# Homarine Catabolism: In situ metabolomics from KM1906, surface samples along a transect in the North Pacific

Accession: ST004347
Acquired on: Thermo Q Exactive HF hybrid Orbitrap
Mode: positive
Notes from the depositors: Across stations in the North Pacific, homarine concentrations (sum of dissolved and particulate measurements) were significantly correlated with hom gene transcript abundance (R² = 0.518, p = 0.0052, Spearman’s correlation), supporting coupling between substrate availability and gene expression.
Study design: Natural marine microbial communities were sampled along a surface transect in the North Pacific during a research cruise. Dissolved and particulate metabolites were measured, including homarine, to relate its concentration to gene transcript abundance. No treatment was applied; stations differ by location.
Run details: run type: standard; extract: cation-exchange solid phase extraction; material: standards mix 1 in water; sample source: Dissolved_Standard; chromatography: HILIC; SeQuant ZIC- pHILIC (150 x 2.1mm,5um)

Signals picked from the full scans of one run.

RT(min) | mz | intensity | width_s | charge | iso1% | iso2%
6.03 | 186.186 | 2.3e4 | 13 | - | - | -
6.05 | 159.065 | 7.4e4 | 45 | - | - | -
6.05 | 102.067 | 6.9e4 | 23 | - | - | -
6.05 | 369.135 | 6.4e4 | 49 | - | - | -
6.05 | 217.304 | 4.9e4 | 15 | - | - | -
6.05 | 218.978 | 4.6e4 | 28 | - | - | -
6.05 | 188.069 | 3.6e4 | 26 | - | - | -
6.05 | 456.884 | 3.1e4 | 16 | - | - | -
6.05 | 132.121 | 2.3e4 | 22 | - | - | -
6.05 | 71.069 | 2.2e4 | 5 | - | - | -
6.06 | 226.180 | 6.5e4 | 82 | - | - | -
6.06 | 478.866 | 2.7e4 | 40 | - | - | -
6.06 | 134.064 | 2.5e4 | 48 | - | - | -
6.06 | 147.081 | 1.8e4 | 26 | - | - | -
6.08 | 91.055 | 9.4e4 | 70 | - | - | -
6.08 | 230.140 | 6.8e4 | 156 | - | - | -
6.08 | 131.049 | 6.3e4 | 34 | - | - | -
6.08 | 211.108 | 3.3e4 | 64 | - | - | -
6.08 | 286.213 | 3.1e4 | 73 | - | - | -
6.08 | 195.123 | 2.9e4 | 15 | - | - | -
6.08 | 246.243 | 2.4e4 | 12 | - | - | -
6.08 | 314.147 | 2.1e4 | 5 | - | - | -
6.08 | 230.175 | 2.1e4 | 11 | - | - | -
6.09 | 217.108 | 4.0e4 | 24 | - | - | -
6.09 | 208.935 | 3.3e4 | 83 | - | - | -
6.09 | 167.084 | 2.6e4 | 19 | - | - | -
6.11 | 421.138 | 4.3e4 | 31 | - | - | -
6.11 | 216.095 | 3.8e4 | 35 | - | - | -
6.11 | 358.234 | 2.4e4 | 32 | - | - | -
6.11 | 126.075 | 2.1e4 | 6 | - | - | -
6.11 | 149.117 | 2.1e4 | 8 | - | - | -
6.11 | 167.107 | 2.1e4 | 30 | - | - | -
6.12 | 240.142 | 7.1e4 | 86 | - | - | -
6.12 | 286.117 | 4.7e4 | 30 | - | - | -
6.12 | 244.064 | 3.8e4 | 15 | - | - | -
6.12 | 226.024 | 3.0e4 | 17 | - | - | -
6.12 | 159.030 | 2.8e4 | 5 | - | - | -
6.12 | 396.917 | 2.5e4 | 6 | - | - | -
6.12 | 122.088 | 2.3e4 | 16 | - | - | -
6.14 | 250.043 | 8.2e4 | 48 | - | - | -
6.14 | 211.054 | 5.5e4 | 37 | - | - | -
6.14 | 178.986 | 4.0e4 | 69 | - | - | -
6.14 | 198.128 | 3.6e4 | 9 | - | - | -
6.14 | 289.249 | 3.1e4 | 25 | - | - | -
6.14 | 78.956 | 1.9e4 | 7 | - | - | -
6.14 | 168.158 | 1.8e4 | 12 | - | - | -
6.15 | 221.147 | 3.8e4 | 25 | - | - | -
6.15 | 461.125 | 3.4e4 | 30 | - | - | -
6.15 | 316.015 | 2.9e4 | 33 | - | - | -
6.15 | 84.058 | 2.4e4 | 5 | - | - | -
6.15 | 155.118 | 2.3e4 | 42 | - | - | -
6.17 | 141.114 | 8.6e4 | 12 | - | - | -
6.17 | 230.248 | 7.1e4 | 81 | - | - | -
6.17 | 107.050 | 5.5e4 | 34 | - | - | -
6.17 | 75.056 | 4.2e4 | 33 | - | - | -
6.17 | 104.058 | 4.1e4 | 37 | - | - | -
6.17 | 105.045 | 4.0e4 | 15 | - | - | -
6.17 | 227.268 | 3.3e4 | 23 | - | - | -
6.17 | 193.095 | 2.8e4 | 40 | - | - | -
6.17 | 114.105 | 2.1e4 | 35 | - | - | -
6.17 | 265.177 | 2.0e4 | 33 | - | - | -
6.18 | 343.296 | 5.9e4 | 97 | - | - | -
6.18 | 353.936 | 4.4e4 | 67 | - | - | -
6.18 | 312.229 | 3.6e4 | 24 | - | - | -
6.18 | 129.103 | 2.8e4 | 12 | - | - | -
6.18 | 218.211 | 2.8e4 | 16 | - | - | -
6.18 | 99.092 | 2.6e4 | 75 | - | - | -
6.18 | 316.285 | 2.4e4 | 38 | - | - | -
6.18 | 318.300 | 2.1e4 | 14 | - | - | -
6.18 | 302.306 | 1.9e4 | 27 | - | - | -
6.20 | 261.121 | 8.6e4 | 46 | - | - | -
6.20 | 251.991 | 4.9e4 | 116 | - | - | -
6.20 | 88.022 | 2.1e4 | 8 | - | - | -
6.21 | 158.118 | 8.9e4 | 48 | - | - | -
6.21 | 187.126 | 3.1e4 | 37 | - | - | -
6.21 | 198.185 | 2.9e4 | 7 | - | - | -
6.21 | 212.212 | 2.7e4 | 34 | - | - | -
6.21 | 113.071 | 2.1e4 | 33 | - | - | -
6.21 | 275.277 | 2.0e4 | 6 | - | - | -
6.23 | 384.403 | 6.8e4 | 43 | - | - | -
6.23 | 680.481 | 3.1e4 | 25 | - | - | -
6.23 | 230.085 | 2.7e4 | 20 | - | - | -
6.23 | 158.137 | 2.5e4 | 34 | - | - | -
6.23 | 112.087 | 2.3e4 | 16 | - | - | -
6.23 | 288.253 | 2.3e4 | 18 | - | - | -
6.23 | 153.077 | 2.2e4 | 33 | - | - | -
6.23 | 180.982 | 1.9e4 | 22 | - | - | -
6.24 | 313.176 | 2.6e4 | 37 | - | - | -
6.24 | 277.029 | 2.2e4 | 28 | - | - | -
6.24 | 166.050 | 2.1e4 | 27 | - | - | -
6.24 | 170.154 | 1.9e4 | 16 | - | - | -
6.26 | 107.967 | 3.7e4 | 66 | - | - | -
6.26 | 460.270 | 1.9e4 | 17 | - | - | -
6.26 | 343.154 | 1.9e4 | 19 | - | - | -
6.27 | 273.254 | 3.0e4 | 14 | - | - | -
6.29 | 298.097 | 3.9e4 | 49 | - | - | -
6.29 | 213.160 | 2.5e4 | 35 | - | - | -
6.29 | 193.134 | 2.4e4 | 39 | - | - | -
6.29 | 339.088 | 1.8e4 | 6 | - | - | -
6.31 | 285.201 | 6.1e4 | 70 | - | - | -
6.31 | 188.128 | 1.8e4 | 5 | - | - | -
6.32 | 473.113 | 2.0e4 | 29 | - | - | -
6.32 | 344.299 | 1.7e4 | 7 | - | - | -
6.32 | 104.037 | 1.7e4 | 6 | - | - | -
6.34 | 166.098 | 9.0e4 | 79 | - | - | -
6.34 | 311.149 | 1.7e4 | 23 | - | - | -
6.34 | 196.081 | 1.7e4 | 9 | - | - | -
6.35 | 288.105 | 5.4e4 | 38 | - | - | -
6.35 | 157.170 | 1.9e4 | 28 | - | - | -
6.35 | 105.070 | 1.7e4 | 11 | - | - | -
6.35 | 244.118 | 1.7e4 | 5 | - | - | -
6.35 | 709.516 | 1.7e4 | 21 | - | - | -
6.37 | 206.140 | 4.0e4 | 18 | - | - | -
6.37 | 110.072 | 3.8e4 | 28 | - | - | -
6.38 | 69.045 | 3.2e4 | 22 | - | - | -
6.38 | 148.112 | 2.9e4 | 21 | - | - | -
6.38 | 87.056 | 2.6e4 | 42 | - | - | -
6.38 | 141.983 | 2.4e4 | 18 | - | - | -
6.38 | 148.039 | 1.9e4 | 23 | - | - | -
6.38 | 189.149 | 1.8e4 | 12 | - | - | -
6.40 | 161.096 | 6.1e4 | 131 | - | - | -
6.40 | 101.071 | 4.2e4 | 74 | - | - | -
6.40 | 159.030 | 2.5e4 | 18 | - | - | -
6.40 | 227.201 | 2.2e4 | 14 | - | - | -
6.40 | 180.102 | 2.0e4 | 24 | - | - | -
6.40 | 128.107 | 2.0e4 | 29 | - | - | -
6.40 | 85.051 | 1.8e4 | 19 | - | - | -
6.40 | 246.243 | 1.8e4 | 16 | - | - | -
6.40 | 408.368 | 1.7e4 | 11 | - | - | -
6.40 | 167.093 | 1.7e4 | 8 | - | - | -
6.41 | 68.050 | 2.5e4 | 47 | - | - | -
6.43 | 91.051 | 2.1e4 | 22 | - | - | -
6.43 | 125.082 | 1.8e4 | 21 | - | - | -
6.43 | 82.066 | 1.8e4 | 10 | - | - | -
6.44 | 84.058 | 3.3e4 | 20 | - | - | -
6.46 | 315.301 | 5.3e4 | 70 | - | - | -
6.46 | 186.197 | 2.0e4 | 35 | - | - | -
6.46 | 88.096 | 1.9e4 | 18 | - | - | -
6.46 | 240.919 | 1.9e4 | 27 | - | - | -
6.46 | 101.060 | 1.7e4 | 14 | - | - | -
6.47 | 255.047 | 3.4e4 | 37 | - | - | -
6.47 | 134.064 | 2.8e4 | 33 | - | - | -
6.47 | 147.081 | 2.1e4 | 31 | - | - | -
6.47 | 132.121 | 1.8e4 | 29 | - | - | -
6.49 | 216.095 | 3.5e4 | 21 | - | - | -
6.49 | 111.056 | 3.3e4 | 32 | - | - | -
6.49 | 199.169 | 2.6e4 | 50 | - | - | -
6.49 | 318.301 | 1.7e4 | 14 | - | - | -
6.50 | 162.076 | 1.0e5 | 40 | - | - | -
6.50 | 234.097 | 4.8e4 | 45 | - | - | -
6.50 | 417.050 | 1.9e4 | 11 | - | - | -
6.50 | 278.212 | 1.8e4 | 6 | - | - | -
6.50 | 319.055 | 1.8e4 | 15 | - | - | -
6.52 | 166.975 | 1.9e4 | 23 | - | - | -
6.52 | 80.948 | 1.6e4 | 22 | - | - | -
6.54 | 106.066 | 2.2e4 | 18 | - | - | -
6.54 | 151.097 | 2.0e4 | 15 | - | - | -
6.55 | 212.033 | 4.5e4 | 25 | - | - | -
6.55 | 244.264 | 2.8e4 | 99 | - | - | -
6.55 | 84.045 | 2.4e4 | 36 | - | - | -
6.55 | 230.916 | 2.1e4 | 32 | - | - | -
6.55 | 399.891 | 1.7e4 | 24 | - | - | -
6.55 | 334.945 | 1.7e4 | 5 | - | - | -
6.57 | 400.888 | 6.5e4 | 91 | - | - | -
6.57 | 144.928 | 5.4e4 | 29 | - | - | -
6.57 | 256.059 | 3.0e4 | 20 | - | - | -
6.57 | 226.054 | 2.5e4 | 20 | - | - | -
6.57 | 314.147 | 2.3e4 | 31 | - | - | -
6.57 | 251.223 | 2.2e4 | 22 | - | - | -
6.57 | 194.998 | 1.7e4 | 12 | - | - | -
6.58 | 330.264 | 1.8e4 | 13 | - | - | -
6.60 | 123.041 | 2.5e4 | 16 | - | - | -
6.60 | 198.128 | 2.1e4 | 22 | - | - | -
6.60 | 97.065 | 1.7e4 | 11 | - | - | -
6.61 | 168.946 | 3.8e4 | 24 | - | - | -
6.61 | 234.918 | 3.1e4 | 22 | - | - | -
6.61 | 144.066 | 3.0e4 | 46 | - | - | -
6.61 | 474.894 | 2.8e4 | 24 | - | - | -
6.61 | 95.086 | 2.6e4 | 46 | - | - | -
6.61 | 288.014 | 2.4e4 | 50 | - | - | -
6.61 | 160.023 | 2.0e4 | 18 | - | - | -
6.61 | 188.027 | 1.7e4 | 22 | - | - | -
6.61 | 213.094 | 1.7e4 | 26 | - | - | -
6.63 | 198.185 | 2.4e4 | 29 | - | - | -
6.64 | 116.071 | 2.5e4 | 23 | - | - | -
6.66 | 278.903 | 3.5e4 | 29 | - | - | -
6.66 | 102.055 | 2.1e4 | 20 | - | - | -
6.66 | 148.035 | 1.9e4 | 27 | - | - | -
6.66 | 316.188 | 1.9e4 | 32 | - | - | -
6.67 | 218.937 | 2.7e4 | 26 | - | - | -
6.67 | 401.887 | 1.6e4 | 5 | - | - | -
6.69 | 344.076 | 1.9e4 | 36 | - | - | -
6.69 | 322.910 | 1.9e4 | 24 | - | - | -
6.69 | 243.055 | 1.9e4 | 8 | - | - | -
6.72 | 111.067 | 3.1e4 | 38 | - | - | -
6.72 | 63.064 | 2.2e4 | 8 | - | - | -
6.73 | 84.058 | 3.4e4 | 9 | - | - | -
6.73 | 227.201 | 2.6e4 | 12 | - | - | -
6.73 | 117.139 | 2.3e4 | 32 | - | - | -
6.73 | 312.229 | 2.3e4 | 32 | - | - | -
6.73 | 149.117 | 2.0e4 | 6 | - | - | -
6.75 | 343.154 | 2.6e4 | 5 | - | - | -
6.77 | 105.034 | 1.8e4 | 17 | - | - | -
6.78 | 145.099 | 5.5e4 | 21 | - | - | -
6.78 | 170.154 | 2.5e4 | 6 | - | - | -
6.78 | 339.088 | 2.4e4 | 8 | - | - | -
6.78 | 139.050 | 2.3e4 | 17 | - | - | -
6.80 | 128.144 | 3.2e4 | 31 | - | - | -
6.80 | 291.024 | 3.2e4 | 32 | - | - | -
6.80 | 77.082 | 2.8e4 | 9 | - | - | -
6.80 | 208.181 | 2.4e4 | 15 | - | - | -
6.81 | 536.166 | 2.3e4 | 9 | - | - | -
6.81 | 181.014 | 2.0e4 | 29 | - | - | -
6.83 | 354.099 | 2.8e4 | 8 | - | - | -
6.84 | 84.081 | 3.7e4 | 34 | - | - | -
6.86 | 158.137 | 2.9e4 | 6 | - | - | -
6.86 | 399.109 | 2.8e4 | 75 | - | - | -
6.86 | 75.094 | 2.3e4 | 32 | - | - | -
6.89 | 332.186 | 3.3e4 | 70 | - | - | -
6.89 | 172.097 | 3.3e4 | 37 | - | - | -
6.89 | 411.084 | 2.6e4 | 11 | - | - | -
6.89 | 191.164 | 2.6e4 | 19 | - | - | -
6.89 | 236.113 | 2.4e4 | 23 | - | - | -
6.90 | 312.010 | 9.7e4 | 28 | - | - | -
6.90 | 248.164 | 3.3e4 | 46 | - | - | -
6.90 | 127.087 | 3.2e4 | 72 | - | - | -
6.90 | 198.128 | 2.9e4 | 8 | - | - | -
6.90 | 126.128 | 2.6e4 | 19 | - | - | -
6.92 | 403.118 | 3.3e4 | 22 | - | - | -
6.92 | 73.066 | 2.4e4 | 25 | - | - | -
6.92 | 124.029 | 2.2e4 | 7 | - | - | -
6.92 | 68.050 | 2.0e4 | 5 | - | - | -
6.93 | 288.131 | 5.6e4 | 20 | - | - | -
6.93 | 139.050 | 2.9e4 | 8 | - | - | -
6.93 | 357.099 | 2.0e4 | 6 | - | - | -
6.95 | 412.179 | 9.1e4 | 16 | - | - | -
6.95 | 184.714 | 4.3e4 | 16 | - | - | -
6.95 | 223.024 | 4.1e4 | 7 | - | - | -
6.95 | 183.161 | 4.0e4 | 15 | - | - | -
6.95 | 395.152 | 3.7e4 | 24 | - | - | -
6.95 | 373.164 | 3.5e4 | 12 | - | - | -
6.95 | 73.085 | 3.4e4 | 24 | - | - | -
6.96 | 247.073 | 1.1e5 | 23 | - | - | -
6.96 | 120.056 | 6.0e4 | 9 | - | - | -
6.96 | 107.061 | 4.5e4 | 24 | - | - | -
6.96 | 574.156 | 4.5e4 | 16 | - | - | -
6.96 | 229.073 | 3.5e4 | 21 | - | - | -
6.96 | 360.181 | 3.0e4 | 19 | - | - | -
6.96 | 259.133 | 2.2e4 | 7 | - | - | -
6.98 | 326.057 | 1.0e5 | 25 | - | - | -
6.98 | 96.045 | 9.1e4 | 6 | - | - | -
6.98 | 97.040 | 7.4e4 | 14 | - | - | -
6.98 | 96.056 | 6.8e4 | 16 | - | - | -
6.98 | 110.072 | 5.7e4 | 12 | - | - | -
6.98 | 210.058 | 5.6e4 | 40 | - | - | -
6.98 | 69.045 | 5.2e4 | 7 | - | - | -
6.98 | 224.017 | 5.0e4 | 22 | - | - | -
6.98 | 106.051 | 4.6e4 | 24 | - | - | -
6.98 | 106.066 | 3.1e4 | 5 | - | - | -
6.98 | 473.085 | 3.0e4 | 9 | - | - | -
6.98 | 117.139 | 3.0e4 | 21 | - | - | -
6.98 | 164.067 | 2.7e4 | 9 | - | - | -
6.98 | 331.117 | 2.5e4 | 11 | - | - | -
6.99 | 77.073 | 9.1e4 | 23 | - | - | -
6.99 | 217.089 | 5.2e4 | 33 | - | - | -
6.99 | 183.417 | 4.1e4 | 25 | - | - | -
6.99 | 84.057 | 3.7e4 | 27 | - | - | -
6.99 | 103.132 | 3.4e4 | 21 | - | - | -
6.99 | 289.159 | 2.5e4 | 8 | - | - | -
7.01 | 401.125 | 9.2e4 | 14 | - | - | -
7.01 | 600.191 | 6.8e4 | 14 | - | - | -
7.01 | 384.110 | 6.0e4 | 14 | - | - | -
7.01 | 117.103 | 4.6e4 | 31 | - | - | -
7.01 | 288.167 | 4.0e4 | 20 | - | - | -
7.01 | 88.040 | 3.5e4 | 22 | - | - | -
7.01 | 112.087 | 3.1e4 | 18 | - | - | -
7.02 | 359.123 | 7.5e4 | 22 | - | - | -
7.02 | 573.162 | 4.1e4 | 15 | - | - | -
7.02 | 123.056 | 3.9e4 | 24 | - | - | -
7.02 | 230.119 | 3.8e4 | 25 | - | - | -
7.02 | 60.058 | 3.7e4 | 29 | - | - | -
7.02 | 99.092 | 3.6e4 | 27 | - | - | -
7.02 | 258.157 | 3.4e4 | 11 | - | - | -
7.02 | 211.108 | 3.1e4 | 14 | - | - | -
7.02 | 87.056 | 2.9e4 | 21 | - | - | -
7.02 | 166.050 | 2.8e4 | 6 | - | - | -
7.02 | 207.045 | 2.7e4 | 5 | - | - | -
7.02 | 289.249 | 2.1e4 | 11 | - | - | -
7.04 | 474.081 | 4.6e4 | 15 | - | - | -
7.04 | 78.081 | 4.4e4 | 25 | - | - | -
7.04 | 399.146 | 4.2e4 | 22 | - | - | -
7.04 | 95.086 | 3.7e4 | 22 | - | - | -
7.04 | 219.048 | 3.4e4 | 19 | - | - | -
7.04 | 109.076 | 2.6e4 | 17 | - | - | -
7.05 | 93.022 | 5.0e4 | 25 | - | - | -
7.05 | 708.513 | 3.3e4 | 6 | - | - | -
7.05 | 134.064 | 2.9e4 | 17 | - | - | -
7.05 | 542.180 | 2.1e4 | 9 | - | - | -
7.07 | 63.064 | 2.4e4 | 14 | - | - | -
7.07 | 148.039 | 2.2e4 | 13 | - | - | -
7.08 | 375.081 | 5.4e4 | 21 | - | - | -
7.08 | 69.045 | 5.1e4 | 5 | - | - | -
7.08 | 172.097 | 3.3e4 | 13 | - | - | -
7.08 | 172.133 | 2.9e4 | 5 | - | - | -
7.10 | 260.151 | 4.8e4 | 40 | - | - | -
7.10 | 216.095 | 4.5e4 | 29 | - | - | -
7.10 | 190.050 | 3.3e4 | 20 | - | - | -
7.10 | 439.116 | 2.7e4 | 5 | - | - | -
7.10 | 97.051 | 2.3e4 | 7 | - | - | -
7.11 | 89.072 | 5.1e4 | 109 | - | - | -
7.11 | 315.195 | 5.0e4 | 22 | - | - | -
7.11 | 101.060 | 1.8e4 | 5 | - | - | -
7.13 | 87.100 | 7.5e4 | 17 | - | - | -
7.13 | 183.161 | 3.8e4 | 4 | - | - | -
7.13 | 133.134 | 3.6e4 | 71 | - | - | -
7.13 | 343.154 | 3.0e4 | 6 | - | - | -
7.13 | 236.113 | 2.5e4 | 6 | - | - | -
7.14 | 167.037 | 7.1e4 | 25 | - | - | -
7.14 | 77.039 | 3.5e4 | 26 | - | - | -
7.14 | 208.050 | 3.4e4 | 15 | - | - | -
7.14 | 133.108 | 2.8e4 | 5 | - | - | -
7.16 | 420.333 | 3.3e4 | 9 | - | - | -
7.17 | 116.127 | 3.3e4 | 11 | - | - | -
7.17 | 134.106 | 3.0e4 | 7 | - | - | -
7.17 | 520.355 | 2.7e4 | 15 | - | - | -
7.17 | 478.009 | 2.4e4 | 14 | - | - | -
7.19 | 216.058 | 6.3e4 | 14 | - | - | -
7.19 | 127.087 | 3.9e4 | 7 | - | - | -
7.19 | 111.056 | 3.7e4 | 17 | - | - | -
7.19 | 230.085 | 3.3e4 | 5 | - | - | -
7.19 | 93.045 | 2.8e4 | 18 | - | - | -
7.19 | 171.138 | 2.6e4 | 11 | - | - | -
7.20 | 200.122 | 7.5e4 | 24 | - | - | -
7.20 | 210.080 | 3.4e4 | 19 | - | - | -
7.20 | 164.137 | 2.9e4 | 15 | - | - | -
7.20 | 107.967 | 2.6e4 | 8 | - | - | -
7.20 | 356.989 | 2.6e4 | 12 | - | - | -
7.20 | 195.122 | 2.4e4 | 9 | - | - | -
7.22 | 384.359 | 4.4e4 | 44 | - | - | -
7.22 | 193.002 | 3.9e4 | 11 | - | - | -
7.22 | 208.935 | 3.1e4 | 5 | - | - | -
7.22 | 122.072 | 2.8e4 | 6 | - | - | -
7.23 | 130.087 | 7.2e4 | 32 | - | - | -
7.23 | 116.071 | 5.4e4 | 9 | - | - | -
7.23 | 172.153 | 3.6e4 | 23 | - | - | -
7.23 | 140.144 | 3.1e4 | 14 | - | - | -
7.23 | 164.067 | 3.0e4 | 6 | - | - | -
7.23 | 158.081 | 2.3e4 | 7 | - | - | -
7.25 | 193.155 | 4.6e4 | 7 | - | - | -
7.25 | 206.140 | 4.4e4 | 22 | - | - | -
7.25 | 84.058 | 3.1e4 | 18 | - | - | -
7.25 | 187.126 | 3.0e4 | 20 | - | - | -
7.25 | 256.166 | 2.5e4 | 11 | - | - | -
7.25 | 124.027 | 2.1e4 | 6 | - | - | -
7.26 | 101.108 | 4.0e4 | 15 | - | - | -
7.26 | 213.094 | 2.6e4 | 8 | - | - | -
7.26 | 84.081 | 2.2e4 | 6 | - | - | -
7.28 | 216.095 | 5.6e4 | 20 | - | - | -
7.28 | 389.212 | 5.1e4 | 10 | - | - | -
7.28 | 193.095 | 4.1e4 | 14 | - | - | -
7.28 | 373.102 | 3.3e4 | 5 | - | - | -
7.28 | 213.160 | 2.8e4 | 22 | - | - | -
7.29 | 250.051 | 5.6e4 | 23 | - | - | -
7.29 | 228.232 | 5.2e4 | 12 | - | - | -
7.29 | 88.051 | 3.6e4 | 43 | - | - | -
7.29 | 708.513 | 3.3e4 | 11 | - | - | -
7.29 | 106.053 | 2.9e4 | 23 | - | - | -
7.31 | 273.127 | 7.4e4 | 34 | - | - | -
7.31 | 227.262 | 6.3e4 | 36 | - | - | -
7.31 | 492.325 | 5.4e4 | 19 | - | - | -
7.31 | 131.163 | 5.0e4 | 35 | - | - | -
7.31 | 234.186 | 4.9e4 | 26 | - | - | -
7.31 | 198.185 | 3.2e4 | 9 | - | - | -
7.31 | 314.148 | 2.8e4 | 8 | - | - | -
7.31 | 126.128 | 2.6e4 | 15 | - | - | -
7.32 | 156.991 | 3.3e4 | 9 | - | - | -
7.34 | 392.288 | 6.6e4 | 18 | - | - | -
7.34 | 336.326 | 5.1e4 | 34 | - | - | -
7.34 | 105.045 | 3.9e4 | 19 | - | - | -
7.35 | 335.978 | 5.8e4 | 14 | - | - | -
7.35 | 118.154 | 5.6e4 | 10 | - | - | -
7.35 | 139.988 | 4.8e4 | 19 | - | - | -
7.35 | 178.986 | 3.7e4 | 14 | - | - | -
7.37 | 222.970 | 1.1e5 | 21 | - | - | -
7.37 | 95.050 | 7.4e4 | 13 | - | - | -
7.37 | 116.071 | 5.7e4 | 9 | - | - | -
7.37 | 112.087 | 4.6e4 | 9 | - | - | -
7.38 | 313.144 | 1.0e5 | 166 | - | - | -
7.38 | 84.045 | 5.7e4 | 8 | - | - | -
7.38 | 163.076 | 5.0e4 | 107 | - | - | -
7.38 | 340.013 | 4.6e4 | 11 | - | - | -
7.40 | 103.087 | 6.3e4 | 11 | - | - | -
7.41 | 227.261 | 9.1e4 | 18 | - | - | -
7.43 | 223.096 | 4.9e4 | 25 | - | - | -
7.43 | 67.042 | 3.5e4 | 5 | - | - | -
7.46 | 256.264 | 5.0e4 | 20 | - | - | -
7.47 | 378.988 | 1.1e5 | 13 | - | - | -
7.47 | 412.076 | 8.1e4 | 25 | - | - | -
7.47 | 354.994 | 6.7e4 | 19 | - | - | -
7.47 | 125.090 | 6.5e4 | 5 | - | - | -
